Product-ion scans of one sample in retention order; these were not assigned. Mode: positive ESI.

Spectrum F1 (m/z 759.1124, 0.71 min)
121.064=36
122.068=5
138.090=19
622.030=100
623.033=15

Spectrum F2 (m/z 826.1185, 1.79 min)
146.061=3
188.071=37
189.074=2
205.098=15
206.100=3
227.079=5
540.005=3
622.028=100
623.031=19
624.032=2

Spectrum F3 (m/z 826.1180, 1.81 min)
146.062=2
159.092=1
188.071=31
189.074=3
205.097=16
227.083=2
622.029=100
623.031=14
624.042=2

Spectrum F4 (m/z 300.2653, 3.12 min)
112.112=34
137.091=13
164.106=10
167.121=14
197.070=12
206.155=16
208.170=16
220.101=11
225.067=58
226.068=8
226.181=11
240.052=13
253.062=77
254.062=18
281.056=100
281.195=9
282.060=36

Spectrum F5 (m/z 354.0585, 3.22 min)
187.033=6
188.041=29
201.048=8
203.995=8
206.010=11
207.015=5
214.056=7
215.065=7
216.072=9
219.005=36
220.012=22
221.021=100
222.023=18
223.018=9
232.021=7
233.020=17
234.028=8
237.015=8
246.028=16
247.036=53
248.041=13
249.051=17
260.060=7
265.011=14
291.027=15
292.034=9
293.041=12
337.031=12

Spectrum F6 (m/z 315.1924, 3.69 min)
81.070=6
95.087=8
96.044=6
105.033=4
119.085=6
124.041=5
149.061=12
163.111=4
164.144=21
165.127=9
174.128=4
182.154=40
192.138=20
194.154=4
200.163=15
206.156=25
207.157=5
208.170=25
210.150=18
224.166=5
226.176=10
234.150=100
235.157=8
238.147=8
252.161=40
253.164=11
270.168=7
315.191=11

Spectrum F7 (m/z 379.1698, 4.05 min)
130.063=3
144.081=6
162.063=4
171.062=3
190.031=17
191.038=3
195.096=3
204.048=16
205.036=3
216.049=3
232.043=100
233.048=15
234.038=4
249.069=16
263.052=4
296.189=3
315.151=5
333.161=10
334.168=3

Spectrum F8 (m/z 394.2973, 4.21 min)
94.068=2
109.076=4
121.076=5
122.070=12
126.127=3
129.148=1
132.080=2
136.089=3
138.101=17
139.105=1
143.073=2
144.054=1
144.081=100
145.085=8
217.170=2
220.188=2
228.171=1
234.196=3
235.202=1
240.176=2
257.203=31
258.205=6
259.215=3
291.217=1
320.260=6
321.261=2
394.297=4

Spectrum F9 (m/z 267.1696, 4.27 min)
94.065=4
96.045=5
107.085=5
109.074=4
116.073=5
123.082=5
135.089=4
136.082=4
143.079=5
144.079=18
149.099=4
150.081=6
151.090=13
152.094=6
154.121=8
166.128=9
191.068=4
193.170=9
196.086=17
197.092=6
204.139=5
221.165=61
222.166=5
249.157=7
267.171=100

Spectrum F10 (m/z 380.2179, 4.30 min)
95.061=16
112.084=6
144.080=13
180.077=100
181.080=8
194.115=10
235.051=8
352.264=5

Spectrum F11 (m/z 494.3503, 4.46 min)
122.072=5
123.042=4
136.085=5
138.103=18
139.106=7
144.080=100
145.084=7
156.147=5
235.053=11
236.056=4
243.184=15
249.068=5
267.120=4
333.161=9
357.258=30
358.258=17
449.265=5
494.347=15

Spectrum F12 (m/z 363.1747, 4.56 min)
136.084=4
144.081=4
150.094=3
165.045=3
166.033=5
175.088=6
178.033=8
179.039=6
190.033=5
193.043=9
202.076=4
207.059=56
208.061=7
217.037=3
220.045=7
230.027=3
233.041=5
235.055=100
236.057=16
237.054=4
248.060=9
249.037=3
249.069=36
250.071=5
330.166=5
333.082=5
345.160=9
363.176=5

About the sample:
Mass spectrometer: maXis
Study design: Crude synthetic mixtures of N-acyl amides, made with fatty acids of different chain lengths and unsaturation, were analysed by LC-MS/MS. The spectra serve as reference standards for reverse metabolomics searches of public datasets. There is no biological comparison.
Run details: material: synthetic N-acyl amide mixture from C20:2 fatty acid; method: LC-MS/MS positive mode, maXis Q-ToF; run type: standard
Data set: Synthetic mixtures of acyl amides
